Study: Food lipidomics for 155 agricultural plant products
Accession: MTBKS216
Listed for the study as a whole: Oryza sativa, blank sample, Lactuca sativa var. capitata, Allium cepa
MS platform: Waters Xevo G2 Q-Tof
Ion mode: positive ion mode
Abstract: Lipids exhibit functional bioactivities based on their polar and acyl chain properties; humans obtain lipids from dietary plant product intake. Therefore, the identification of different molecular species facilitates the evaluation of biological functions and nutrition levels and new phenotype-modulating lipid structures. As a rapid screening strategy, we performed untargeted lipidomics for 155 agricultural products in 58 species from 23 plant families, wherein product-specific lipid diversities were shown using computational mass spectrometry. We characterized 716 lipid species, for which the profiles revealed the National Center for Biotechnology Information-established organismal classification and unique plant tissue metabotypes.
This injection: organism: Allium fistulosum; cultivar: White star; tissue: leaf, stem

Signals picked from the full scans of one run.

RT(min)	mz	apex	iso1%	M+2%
5.99	912.7108	4.8e2	-	-
5.99	631.5992	4.7e2	-	-
5.99	764.6280	3.8e2	-	-
6.03	894.5536	1.6e3	61	-
6.03	688.4882	9.7e2	-	-
6.03	882.7210	8.1e2	-	-
6.03	766.6352	7.7e2	-	-
6.03	851.6331	6.9e2	-	-
6.03	1006.7817	5.8e2	-	-
6.03	785.6368	4.5e2	-	-
6.03	338.3376	4.1e2	-	-
6.03	787.6162	3.9e2	-	-
6.07	562.4898	1.6e3	-	-
6.07	593.2749	1.3e3	-	-
6.07	785.6757	8.9e2	-	-
6.07	712.4966	5.0e2	55	-
6.07	689.4825	3.9e2	-	-
6.09	1028.7900	1.0e3	64	-
6.09	872.8011	1.0e3	-	-
6.09	845.6844	7.9e2	-	-
6.09	874.3756	6.1e2	-	-
6.09	760.5890	5.4e2	-	-
6.09	874.7296	4.6e2	-	-
6.09	871.0482	3.9e2	-	-
6.13	1054.8048	1.3e3	-	-
6.13	188.9576	9.3e2	-	-
6.13	757.5449	3.9e2	-	-
6.16	798.6658	1.2e3	-	-
6.16	857.6729	7.3e2	-	-
6.16	786.6143	6.1e2	-	-
6.16	816.6820	5.1e2	-	-
6.19	165.1263	7.9e2	-	-
6.19	907.5313	4.9e2	-	-
6.19	1007.7541	3.7e2	-	-
6.22	151.0737	1.6e3	-	-
6.22	901.5480	1.5e3	-	-
6.22	896.6836	1.5e3	-	-
6.22	410.4412	1.4e3	-	-
6.22	855.6714	9.7e2	-	-
6.22	792.5465	5.0e2	-	-
6.22	279.1573	4.5e2	-	-
6.22	392.2817	3.9e2	-	-
6.22	594.2735	3.5e2	-	-
6.25	423.4525	1.6e3	-	-
6.25	690.5056	1.3e3	40	21
6.25	568.4086	8.5e2	-	-
6.25	861.7426	5.7e2	-	-
6.29	714.5093	1.2e3	34	-
6.29	704.6336	8.2e2	-	-
6.29	299.2722	3.6e2	-	-
6.29	761.5637	3.1e2	-	-
6.32	745.5937	1.6e3	-	-
6.32	847.7213	1.1e3	-	-
6.32	575.5113	8.7e2	-	-
6.32	786.5995	8.0e2	-	-
6.32	646.5860	5.7e2	-	-
6.32	535.4153	5.5e2	-	-
6.32	575.4886	5.0e2	-	-
6.32	1011.8679	4.0e2	-	-
6.32	673.4721	3.3e2	-	-
6.34	683.5952	1.5e3	-	-
6.34	780.5538	1.4e3	-	-
6.34	831.6618	9.0e2	-	-
6.34	600.5635	4.6e2	-	-
6.34	231.2111	4.3e2	-	-
6.36	587.5673	1.4e3	-	-
6.36	217.1949	8.3e2	-	-
6.36	1460.9643	7.9e2	-	-
6.36	135.1173	3.4e2	-	-
6.36	572.5422	3.3e2	-	-
6.36	163.1484	3.2e2	-	-
6.38	832.2303	1.3e3	-	-
6.38	1460.9382	6.1e2	-	-
6.38	259.2355	5.1e2	-	-
6.38	129.1011	4.4e2	-	-
6.38	1031.8315	4.3e2	-	-
6.40	782.5455	1.5e3	-	-
6.40	759.5705	9.0e2	-	-
6.40	892.5216	3.6e2	-	-
6.42	632.5683	1.7e3	-	-
6.42	781.6336	1.3e3	-	-
6.42	781.5566	7.3e2	-	-
6.42	1199.8940	5.6e2	-	-
6.42	338.3395	4.1e2	-	-
6.42	551.4223	3.6e2	-	-
6.45	633.5635	1.0e3	-	-
6.45	609.5486	3.4e2	-	-
6.46	629.5644	8.8e2	53	-
6.46	188.9558	8.8e2	-	-
6.46	847.7081	8.3e2	-	-
6.46	109.1041	4.9e2	-	-
6.46	695.4573	3.8e2	-	-
6.47	749.6139	8.7e2	-	-
6.47	687.6186	8.6e2	-	-
6.47	569.4260	5.4e2	-	-
6.47	697.6768	3.9e2	-	-
6.47	707.6321	3.1e2	-	-
6.47	207.1572	2.9e2	-	-
6.49	765.6178	6.6e2	-	-
6.49	896.7007	4.7e2	-	-
6.49	748.6065	3.1e2	-	-
6.49	764.6058	3.0e2	-	-
6.50	750.6206	7.1e2	-	-
6.50	781.5452	6.5e2	-	-
6.50	907.5392	6.4e2	-	-
6.50	338.3348	5.5e2	-	-
6.50	697.4792	4.2e2	-	-
6.50	438.4819	4.1e2	-	-
6.50	688.5058	4.0e2	-	-
6.50	673.4796	3.9e2	-	-
6.50	706.6310	3.5e2	-	-
6.50	414.2974	3.2e2	-	-
6.51	784.6554	1.5e3	40	-
6.51	437.4706	1.0e3	-	-
6.51	772.2790	9.9e2	-	-
6.51	797.6403	8.0e2	-	-
6.51	774.2738	7.6e2	40	-
6.51	906.5481	7.0e2	-	-
6.53	878.6685	8.6e2	-	-
6.53	763.6032	7.7e2	-	-
6.53	784.5793	6.9e2	-	-
6.53	747.6134	6.4e2	-	-
6.53	821.6538	5.3e2	44	-
6.53	796.6237	4.3e2	-	-
6.53	735.6697	4.0e2	-	-
6.53	873.5045	4.0e2	-	-
6.53	910.7227	2.9e2	-	-
6.54	871.6968	1.2e3	-	-
6.54	712.4934	6.6e2	-	-
6.54	907.5125	6.4e2	56	-
6.54	871.4785	4.9e2	-	-
6.54	756.5467	4.7e2	-	-
6.54	118.0880	3.8e2	-	-
6.54	897.7157	3.7e2	88	-
6.54	1461.9750	3.3e2	-	-
6.54	766.6283	3.1e2	-	-
6.54	824.6678	2.9e2	-	-
6.54	699.6381	2.8e2	-	-
6.55	383.3364	5.0e2	-	-
6.55	632.5696	4.0e2	-	-
6.55	171.1456	3.7e2	-	-
6.55	855.6999	3.3e2	-	-
6.57	413.7952	6.2e2	-	-
6.57	392.2911	4.8e2	-	-
6.57	823.6649	3.4e2	-	-
6.57	767.6287	3.3e2	-	-
6.57	757.5713	3.3e2	-	-
6.58	754.7377	1.5e3	-	-
6.58	719.6657	6.2e2	-	-
6.58	874.5583	4.0e2	-	-
6.60	758.5765	1.3e3	-	-
6.60	786.6088	7.4e2	-	-
6.60	884.7174	5.6e2	-	-
6.60	190.9594	5.4e2	-	-
6.60	858.7176	4.5e2	-	-
6.60	1033.8178	3.3e2	-	-
6.60	650.6488	2.8e2	-	-
6.61	784.5893	1.0e3	-	-
6.61	872.7288	8.7e2	-	-
6.61	894.5299	8.1e2	-	-
6.61	911.7534	3.8e2	58	-
6.61	761.5829	3.6e2	-	-
6.63	881.6513	9.9e2	30	-
6.63	1462.9947	9.8e2	-	-
6.63	552.4242	9.1e2	-	-
6.63	1058.8098	8.8e2	-	-
6.63	872.7099	7.4e2	-	-
6.63	880.6253	6.4e2	-	-
6.63	715.5372	3.8e2	-	-
6.63	1010.8336	3.4e2	-	-
6.63	697.4779	3.1e2	-	-
6.65	1462.9601	1.1e3	114	-
6.65	1059.8350	7.1e2	-	-
6.65	882.6361	4.8e2	-	-
6.65	785.5522	3.7e2	-	-
6.65	766.6652	3.5e2	-	-
6.65	885.5521	2.8e2	-	-
6.67	888.7646	4.9e2	-	-
6.67	1445.9683	4.7e2	-	-
6.67	870.6927	1.5e3	-	-
6.67	886.7473	1.3e3	-	-
6.67	756.5502	9.4e2	-	-
6.67	170.1297	8.8e2	-	-
6.67	827.7160	6.8e2	-	-
6.67	554.4319	5.8e2	-	-
6.67	924.7179	4.6e2	-	-
6.67	930.6170	4.3e2	-	-
6.68	689.4867	4.4e2	-	-
6.68	575.4921	4.2e2	-	-
6.68	717.5148	2.9e2	-	-
6.69	569.4345	3.9e2	-	-
6.69	413.7988	3.8e2	-	-
6.69	147.9336	1.1e3	-	-
6.69	759.5707	8.8e2	-	-
6.69	466.4670	8.3e2	-	-
6.69	622.6142	4.8e2	-	-
6.69	712.4763	4.2e2	-	-
6.70	1463.9585	6.3e2	-	-
6.70	910.7642	3.9e2	-	-
6.70	958.5168	3.1e2	-	-
6.71	188.9577	1.1e3	-	-
6.71	518.4918	4.8e2	-	-
6.71	712.4937	4.0e2	-	-
6.71	482.4949	3.6e2	-	-
6.71	720.6509	1.7e3	50	-
6.71	167.0374	4.3e2	-	-
6.71	974.6619	3.7e2	-	-
6.71	886.7851	3.1e2	-	-
6.71	715.5165	3.1e2	-	-
6.72	149.0240	1.1e3	-	-
6.72	780.5467	9.2e2	-	-
6.72	535.4309	7.5e2	-	-
6.73	318.2996	4.6e2	-	-
6.73	716.5058	3.7e2	-	-
6.73	856.6835	3.2e2	-	-
6.73	129.1012	3.0e2	-	-
6.74	893.5519	1.5e3	-	-
6.74	715.5006	3.9e2	-	-
6.75	558.5261	1.7e3	35	-
6.75	436.4932	7.5e2	-	-
6.75	1200.8980	5.3e2	-	-
6.77	892.5407	8.8e2	-	-
6.77	901.9611	8.0e2	91	-
6.77	895.5509	7.2e2	-	-
6.77	167.0318	3.8e2	-	-
6.77	859.6979	3.6e2	-	-
6.77	922.0108	3.6e2	-	-
6.77	937.5091	3.4e2	-	-
6.77	575.4963	3.0e2	-	-
6.77	855.5066	2.8e2	-	-
6.79	893.5375	1.5e3	-	-
6.79	805.5420	1.4e3	-	-
6.79	808.5516	8.2e2	-	-
6.79	436.4862	7.7e2	-	-
6.79	698.6488	5.8e2	-	-
6.79	844.7369	5.6e2	-	-
6.79	134.0620	3.6e2	-	-
6.79	203.1824	3.3e2	-	-
6.81	437.4732	1.2e3	-	-
6.81	714.5065	1.1e3	-	-
6.81	681.6305	1.1e3	33	-
6.81	699.6651	6.1e2	-	-
6.81	409.3760	4.5e2	-	-
6.81	858.6686	4.4e2	64	-
6.81	429.3764	3.5e2	-	-
6.83	580.4557	4.4e2	-	-
6.83	891.8044	3.5e2	-	-
6.83	874.7418	3.1e2	-	-
6.83	806.5675	2.9e2	-	-
6.85	906.2635	1.0e3	-	-
6.85	688.4940	7.9e2	43	-
6.85	1467.0268	6.3e2	-	-
6.85	568.4210	3.4e2	-	-
6.85	715.5269	3.1e2	-	-
6.85	1462.9371	3.1e2	-	-
6.85	844.6086	2.9e2	-	-
6.87	1034.8145	1.6e3	-	-
6.87	1447.9707	7.6e2	71	-
6.87	167.0379	3.4e2	-	-
6.87	756.5425	3.2e2	-	-
6.87	573.4931	3.1e2	-	-
6.88	886.6033	7.0e2	-	-
6.88	170.1338	5.7e2	-	-
6.88	338.3430	5.1e2	-	-
6.89	574.5565	1.5e3	50	-
6.89	868.6329	7.8e2	-	-
6.89	1468.0138	2.8e2	-	-
6.89	1448.9591	1.0e3	-	-
6.89	557.5242	1.0e3	-	-
6.89	358.3465	5.0e2	-	-
6.90	973.5195	1.1e3	52	-
6.90	894.5360	8.8e2	-	-
6.90	690.5196	7.9e2	-	-
6.90	786.5914	5.4e2	-	-
6.90	886.7545	5.3e2	-	-
6.90	341.3126	4.7e2	-	-
6.91	972.5121	9.3e2	-	-
6.91	338.3361	6.8e2	-	-
6.91	786.5779	2.8e2	-	-
6.92	536.4233	6.5e2	-	-
6.92	872.6684	4.9e2	-	-
6.92	697.4811	3.1e2	-	-
6.93	782.6367	8.5e2	-	-
6.93	688.4791	7.6e2	-	-
6.93	552.4351	5.7e2	-	-
6.93	614.5913	5.6e2	-	-
6.93	580.4695	4.3e2	-	-
6.93	1060.8319	4.2e2	-	-
6.93	912.7772	3.4e2	-	-
6.93	169.1350	3.0e2	-	-
6.94	782.5586	1.2e3	-	-
6.95	714.5044	8.0e2	-	-
6.95	912.7554	5.9e2	-	-
6.95	594.4901	5.4e2	-	-
6.95	975.8383	5.1e2	-	-
6.95	855.5290	4.6e2	-	-
6.95	914.7644	3.0e2	-	-
6.96	744.5307	6.6e2	-	-
6.96	888.7176	3.9e2	60	-
6.96	871.6908	3.5e2	-	-
6.96	680.6861	3.0e2	-	-
6.96	783.5369	5.9e2	-	-
6.96	569.4279	5.2e2	-	-
6.96	757.5586	4.6e2	-	-
6.96	595.4842	3.9e2	-	-
6.96	1052.8947	2.9e2	-	-
6.96	885.5499	2.8e2	-	-
6.96	1466.9877	1.1e3	-	-
6.96	595.4694	3.2e2	-	-
6.97	873.5742	1.7e3	-	-
6.97	846.2961	1.4e3	79	79
6.97	884.7054	1.1e3	45	-
6.97	747.6105	1.1e3	-	-
6.97	1012.8589	6.0e2	34	-
6.97	1462.9955	4.9e2	-	-
6.97	338.3421	4.6e2	-	-
6.97	190.9591	9.6e2	-	-
6.97	580.4591	6.1e2	49	-
6.97	452.4919	4.3e2	-	-
6.97	575.4992	3.2e2	-	-
6.97	644.5615	3.2e2	-	-
6.97	717.5203	3.0e2	-	-
6.98	714.6494	9.9e2	67	-
6.98	892.5432	7.1e2	-	-
6.98	849.2825	6.8e2	-	-
6.98	870.6730	4.5e2	-	-
6.98	692.5085	4.1e2	-	-
6.98	913.7646	4.0e2	-	-
6.98	727.6017	3.9e2	-	-
6.99	873.5969	1.2e3	-	-
6.99	756.5717	5.5e2	-	-
6.99	695.4602	2.8e2	-	-
7.00	749.7005	1.4e3	68	-
7.00	731.6904	1.3e3	-	-
7.00	415.4258	1.2e3	32	-
7.00	1010.8628	1.2e3	-	-
7.00	792.6070	6.1e2	-	-
7.00	203.1803	5.2e2	-	-
7.00	189.1633	3.9e2	-	-
7.00	118.0869	3.0e2	-	-
7.01	858.5181	1.3e3	-	-
7.01	191.1790	9.3e2	-	-
7.01	217.1971	6.8e2	-	-
7.01	149.1341	6.7e2	-	-
7.01	580.4704	5.0e2	-	-
7.01	886.7364	5.0e2	-	-
7.03	941.6512	1.4e3	-	-
7.03	1469.0247	1.1e3	-	-
7.03	784.5716	8.0e2	-	-
7.03	747.5992	6.8e2	-	-
7.03	189.1672	5.1e2	-	-
7.03	712.6566	4.7e2	-	-
7.03	392.2849	4.7e2	-	-
7.03	246.2432	4.0e2	-	-
7.04	942.6551	1.4e3	25	-
7.04	782.5578	1.1e3	-	-
7.04	750.6389	1.1e3	25	-
7.04	894.5392	8.5e2	-	-
7.04	744.5198	8.1e2	-	-
7.04	780.5570	7.8e2	-	-
7.04	259.2418	7.0e2	-	-
7.04	188.9588	6.9e2	-	-
7.04	617.5449	6.8e2	-	-
7.04	892.5174	6.0e2	-	-
7.04	465.5018	5.4e2	-	-
7.04	760.5883	4.2e2	-	-
7.04	553.4384	4.2e2	-	-
7.04	689.5022	3.0e2	-	-
7.05	751.7162	1.1e3	-	-
7.05	1012.8342	6.6e2	-	-
7.05	873.5500	6.4e2	-	-
7.05	468.5049	4.8e2	-	-
7.05	217.1909	4.5e2	-	-
7.05	177.1654	3.8e2	-	-
7.05	596.4800	3.1e2	-	-
7.05	872.7039	2.8e2	-	-
7.06	1449.9752	1.4e3	-	-
7.06	1471.9275	7.3e2	76	-
7.06	724.7087	6.1e2	-	-
7.06	756.5500	5.3e2	-	-
7.06	687.6300	4.4e2	-	-
7.06	712.5024	3.9e2	-	-
7.07	1464.9540	6.5e2	-	-
7.07	451.4822	6.3e2	-	-
7.07	757.5552	4.7e2	-	-
7.07	279.1563	3.4e2	-	-
7.07	219.2099	3.2e2	-	-
7.08	901.5232	1.6e3	51	-
7.08	690.5029	1.1e3	-	-
7.08	904.5275	8.0e2	-	-
7.08	1471.9913	5.4e2	-	-
7.08	273.2544	4.8e2	-	-
7.08	713.4963	4.4e2	-	-
7.08	1470.9356	2.9e2	-	-
7.10	614.6075	7.7e2	-	-
7.10	1472.9676	7.4e2	-	-
7.10	219.1376	4.1e2	-	-
7.10	902.5130	3.6e2	-	-
7.10	813.5456	3.2e2	-	-
7.10	465.3773	2.8e2	-	-
